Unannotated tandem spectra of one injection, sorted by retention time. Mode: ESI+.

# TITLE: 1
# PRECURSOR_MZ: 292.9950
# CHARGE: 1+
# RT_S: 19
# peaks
136.967/7.8
154.978/74.6
172.988/60.4
214.981/100.0
232.992/89.0

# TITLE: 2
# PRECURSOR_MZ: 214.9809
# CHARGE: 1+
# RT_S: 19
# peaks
136.967/6.4
139.954/4.8
154.978/100.0
157.965/3.4
172.988/95.7
214.981/16.1

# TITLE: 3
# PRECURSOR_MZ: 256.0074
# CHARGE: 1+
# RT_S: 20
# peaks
86.097/5.3
103.123/4.4
133.959/3.5
136.967/5.4
137.012/3.4
138.055/3.9
139.954/3.3
154.978/100.0
157.964/3.4
168.069/3.7
172.988/96.3
194.033/3.0
196.041/7.9
214.981/97.7
232.992/76.4
238.005/12.4

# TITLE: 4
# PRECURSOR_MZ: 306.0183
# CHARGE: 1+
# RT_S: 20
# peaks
104.107/7.6
112.051/4.1
139.009/4.0
165.006/9.9
166.008/29.1
167.003/20.9
168.004/18.3
173.129/6.2
174.039/6.3
184.018/6.5
185.014/5.4
186.010/8.9
226.007/21.1
227.007/9.8
228.003/89.5
230.989/6.2
244.016/22.6
246.012/100.0
264.033/8.2
269.029/3.3

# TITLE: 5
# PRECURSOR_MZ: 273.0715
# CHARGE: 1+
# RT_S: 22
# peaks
101.003/5.1
118.043/64.2
120.059/100.0
138.055/4.7
237.095/35.5

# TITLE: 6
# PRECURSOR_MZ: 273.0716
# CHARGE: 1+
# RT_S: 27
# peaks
118.043/67.2
120.059/100.0
237.095/37.5

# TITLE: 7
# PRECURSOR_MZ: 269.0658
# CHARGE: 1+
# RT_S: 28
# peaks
86.071/4.0
118.043/34.5
137.046/52.7
152.031/100.0
153.041/8.3

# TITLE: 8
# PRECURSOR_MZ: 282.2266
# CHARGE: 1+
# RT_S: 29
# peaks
88.112/100.0
190.086/3.5
195.113/6.4
236.092/10.1

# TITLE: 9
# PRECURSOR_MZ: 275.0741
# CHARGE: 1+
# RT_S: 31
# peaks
118.043/32.4
120.059/54.6
122.055/7.7
159.028/100.0
237.095/18.7
239.091/5.7
275.075/4.8

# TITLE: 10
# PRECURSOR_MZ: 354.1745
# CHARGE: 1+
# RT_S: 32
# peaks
86.071/3.5
118.043/41.9
118.086/52.7
120.059/100.0
142.043/3.8
201.091/19.1
237.095/47.2

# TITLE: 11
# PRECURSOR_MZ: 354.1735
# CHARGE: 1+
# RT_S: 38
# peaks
86.071/3.4
114.012/3.5
118.043/39.0
118.086/47.9
120.059/100.0
142.047/7.6
178.047/3.9
201.091/26.0
237.095/45.6

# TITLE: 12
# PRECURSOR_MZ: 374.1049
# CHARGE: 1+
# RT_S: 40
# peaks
87.079/6.0
106.043/8.6
106.998/10.3
166.047/100.0
208.133/3.9
209.130/10.5

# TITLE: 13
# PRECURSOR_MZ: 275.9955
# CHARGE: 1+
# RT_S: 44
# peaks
85.029/27.3
86.071/36.4
87.079/15.9
118.043/20.4
119.051/52.0
120.059/2.7
145.049/3.2
151.023/85.9
152.031/85.3
153.019/2.9
189.123/4.3
210.017/2.9
212.015/6.7
232.084/5.5
232.110/54.4
241.204/2.8
275.996/100.0

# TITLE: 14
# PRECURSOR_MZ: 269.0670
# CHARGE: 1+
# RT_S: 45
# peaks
86.071/3.2
118.043/36.4
152.031/100.0

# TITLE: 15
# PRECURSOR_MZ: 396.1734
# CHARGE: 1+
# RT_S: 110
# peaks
99.922/2.3
103.032/9.1
118.043/67.9
130.033/3.1
140.143/3.2
143.123/2.3
147.058/29.7
152.031/4.5
224.087/3.1
249.084/9.5
259.113/5.0
266.110/21.2
277.120/2.3
322.100/2.9
361.132/4.5
378.162/7.4
396.173/100.0

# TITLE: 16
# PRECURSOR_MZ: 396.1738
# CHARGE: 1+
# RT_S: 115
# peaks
98.060/2.8
103.032/8.2
118.043/56.8
130.032/3.7
140.143/1.9
147.059/32.4
152.031/3.7
224.089/2.3
249.083/8.6
259.110/5.0
266.111/20.5
277.121/2.7
361.136/2.9
378.163/5.3
396.173/100.0

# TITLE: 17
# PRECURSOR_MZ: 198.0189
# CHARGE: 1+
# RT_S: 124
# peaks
76.022/3.2
86.071/30.6
87.079/3.3
110.939/7.9
118.043/30.8
119.051/100.0
138.015/3.5
138.970/4.1
140.143/3.2
151.023/13.8
198.019/34.0

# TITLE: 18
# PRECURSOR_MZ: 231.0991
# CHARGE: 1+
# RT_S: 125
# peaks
86.096/10.4
98.864/5.5
105.070/6.3
158.097/9.8
210.023/5.6
213.109/8.4
231.097/100.0

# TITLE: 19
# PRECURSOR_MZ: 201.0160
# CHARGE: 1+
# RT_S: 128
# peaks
76.022/3.9
86.071/42.8
87.068/7.5
87.075/23.6
101.017/3.3
101.040/5.5
112.935/6.2
113.958/4.6
115.979/3.4
118.043/32.9
119.051/100.0
120.048/8.5
120.056/40.6
121.048/17.2
122.044/4.6
122.051/23.8
131.974/13.0
149.985/4.6
151.023/9.4
153.019/3.2
154.024/7.6
159.969/4.6
177.979/5.8
186.115/21.9
201.016/43.6

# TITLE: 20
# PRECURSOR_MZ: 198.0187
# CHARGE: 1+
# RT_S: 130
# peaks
76.022/3.4
86.071/30.7
87.079/3.3
110.939/7.9
118.043/30.4
119.051/100.0
138.016/3.2
138.970/4.1
151.023/13.9
198.019/34.8

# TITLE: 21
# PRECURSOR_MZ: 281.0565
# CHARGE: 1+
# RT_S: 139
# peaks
86.072/7.5
87.079/2.3
96.044/5.3
101.017/2.3
103.032/9.7
118.043/71.6
119.051/19.0
135.004/6.0
150.016/8.0
151.023/7.0
152.031/41.8
162.004/6.6
182.995/7.1
184.003/10.2
193.976/3.7
234.961/2.3
264.029/3.3
281.056/100.0

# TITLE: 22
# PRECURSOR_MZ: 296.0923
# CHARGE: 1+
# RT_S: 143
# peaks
86.071/8.0
87.079/4.6
113.042/5.8
118.043/100.0
119.051/15.0
151.023/20.1
177.040/12.5
296.092/63.1

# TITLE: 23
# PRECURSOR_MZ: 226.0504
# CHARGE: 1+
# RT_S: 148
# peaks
75.027/8.7
78.967/9.0
84.960/4.8
86.071/4.8
87.079/17.9
106.998/90.4
110.939/4.5
118.043/58.9
138.970/50.3
143.997/3.1
151.023/4.5
162.008/8.0
166.047/6.1
198.019/3.7
226.050/100.0

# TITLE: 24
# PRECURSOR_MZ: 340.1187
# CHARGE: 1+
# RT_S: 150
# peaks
86.071/15.3
87.079/12.7
99.026/4.3
116.071/8.5
117.037/9.8
118.043/73.2
150.016/4.7
151.023/73.6
152.031/9.2
221.066/6.4
340.118/100.0

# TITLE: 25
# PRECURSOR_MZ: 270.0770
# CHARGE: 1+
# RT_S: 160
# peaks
86.071/24.5
87.079/3.0
101.017/2.5
114.066/2.5
118.043/35.9
119.051/75.9
122.096/3.1
149.009/3.4
150.016/10.2
151.023/19.0
152.031/5.1
164.986/2.9
182.997/4.3
184.003/6.3
270.077/100.0

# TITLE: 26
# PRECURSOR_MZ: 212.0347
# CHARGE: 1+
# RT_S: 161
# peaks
76.022/3.2
86.071/32.1
87.079/3.1
101.017/3.1
118.043/36.5
119.051/100.0
124.955/9.8
151.023/9.8
152.031/5.9
152.986/3.5
212.035/39.3

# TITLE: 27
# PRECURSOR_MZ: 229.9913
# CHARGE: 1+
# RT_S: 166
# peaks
86.071/24.8
87.079/28.2
151.023/100.0

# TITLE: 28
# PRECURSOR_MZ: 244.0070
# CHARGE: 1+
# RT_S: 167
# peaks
76.022/9.1
84.056/5.9
86.071/37.9
87.079/7.1
101.017/3.3
107.967/8.0
109.065/3.3
118.043/100.0
119.051/92.7
121.101/4.8
123.080/7.7
151.023/32.5
152.031/10.4
156.927/13.3
167.106/4.3
169.086/4.9
180.062/5.6
182.995/11.6
227.129/3.4
244.007/65.1

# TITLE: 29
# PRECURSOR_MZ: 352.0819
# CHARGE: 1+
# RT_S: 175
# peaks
76.022/2.1
86.071/21.1
87.079/10.4
118.043/42.0
119.051/41.1
121.047/2.0
140.143/1.8
150.015/38.6
151.023/44.2
151.074/1.9
152.031/24.9
153.091/2.5
164.961/2.3
182.995/11.9
184.003/10.6
184.991/2.1
185.063/1.6
215.019/1.7
273.207/2.5
288.138/2.1
317.044/2.0
352.082/100.0

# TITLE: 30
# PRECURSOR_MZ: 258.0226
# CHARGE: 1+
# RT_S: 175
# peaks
76.022/3.5
86.071/34.7
87.079/5.5
104.107/11.8
106.998/5.7
110.939/5.7
118.043/41.6
119.051/100.0
138.970/54.1
150.015/4.8
151.023/30.2
152.031/5.4
185.999/4.7
258.022/92.1

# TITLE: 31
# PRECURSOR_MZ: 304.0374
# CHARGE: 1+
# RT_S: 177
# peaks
86.071/11.7
87.079/3.2
118.043/21.9
119.051/35.9
150.016/3.8
151.023/16.7
152.031/4.7
182.996/3.4
184.003/5.4
268.061/100.0
304.037/18.0

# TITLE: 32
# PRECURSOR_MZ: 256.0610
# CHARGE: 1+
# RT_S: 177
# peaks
86.071/4.0
118.043/7.0
119.051/18.4
120.059/3.1
151.023/12.3
184.003/100.0

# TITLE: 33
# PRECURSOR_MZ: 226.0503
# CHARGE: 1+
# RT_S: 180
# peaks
76.022/3.7
84.960/5.1
86.071/32.9
101.017/3.2
118.043/44.9
119.051/100.0
138.970/13.0
143.997/3.2
151.023/7.7
162.007/8.5
166.047/4.2
184.003/3.9
226.050/52.2

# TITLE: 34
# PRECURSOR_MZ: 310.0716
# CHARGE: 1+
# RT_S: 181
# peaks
76.022/6.1
84.056/4.1
86.071/13.8
118.043/100.0
119.051/66.8
151.023/6.0
152.031/3.0
182.995/41.3
184.003/18.2
310.071/50.1

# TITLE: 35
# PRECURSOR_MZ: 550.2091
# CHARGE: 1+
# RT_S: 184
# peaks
86.071/9.1
115.112/3.1
118.043/100.0
119.051/66.0
150.016/34.0
151.023/10.1
152.031/4.5
182.996/54.0
184.003/44.5
197.133/4.1
239.073/3.1
293.023/3.5
450.108/4.5
548.469/3.8
550.206/68.2

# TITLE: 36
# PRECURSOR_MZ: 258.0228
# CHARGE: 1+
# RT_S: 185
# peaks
86.071/12.7
87.079/16.7
110.939/6.6
118.043/16.5
138.970/100.0
151.023/38.3
240.196/3.2
258.022/74.2

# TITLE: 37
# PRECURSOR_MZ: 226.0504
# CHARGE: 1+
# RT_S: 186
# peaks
76.022/4.3
84.960/31.6
86.071/36.7
87.079/4.2
102.970/3.3
104.983/6.8
117.980/3.2
118.043/39.1
119.051/100.0
138.970/9.6
143.997/16.9
151.023/18.2
161.970/4.5
162.007/41.2
166.047/6.0
185.023/3.4
226.050/56.7

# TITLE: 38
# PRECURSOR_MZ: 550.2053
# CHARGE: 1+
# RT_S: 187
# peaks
76.022/4.0
86.071/13.0
87.079/4.3
89.060/3.1
118.043/100.0
119.051/60.6
143.084/3.1
150.016/44.7
151.023/16.3
152.031/8.3
182.995/36.6
184.003/45.1
193.049/6.0
237.075/6.7
391.248/6.1
532.203/7.2
550.207/91.0

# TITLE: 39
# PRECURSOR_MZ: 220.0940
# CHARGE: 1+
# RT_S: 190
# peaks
86.071/20.4
87.079/21.6
101.042/13.0
118.044/5.2
151.023/100.0
152.031/23.5
220.093/20.3

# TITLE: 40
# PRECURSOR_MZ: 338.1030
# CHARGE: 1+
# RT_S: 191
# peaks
81.992/3.8
85.011/21.8
86.072/8.6
87.079/6.8
107.085/9.8
118.043/17.6
131.016/33.6
140.068/7.8
141.073/59.7
151.023/21.8
152.031/23.9
153.019/3.3
158.962/3.2
184.003/10.4
187.079/100.0
219.050/6.8
232.928/6.3
338.103/97.5

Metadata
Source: Tunicata
MS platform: Q Exactive
Preparation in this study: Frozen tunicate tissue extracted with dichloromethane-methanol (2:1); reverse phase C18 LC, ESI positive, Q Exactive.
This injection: method: C18 reverse phase, ESI positive, Q Exactive; material: tunicate tissue; extract: dichloromethane-methanol (2:1); strain: Didemnum sp - Black and cream patch
Data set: IIN OSU South African Tunicate samples curated
Repository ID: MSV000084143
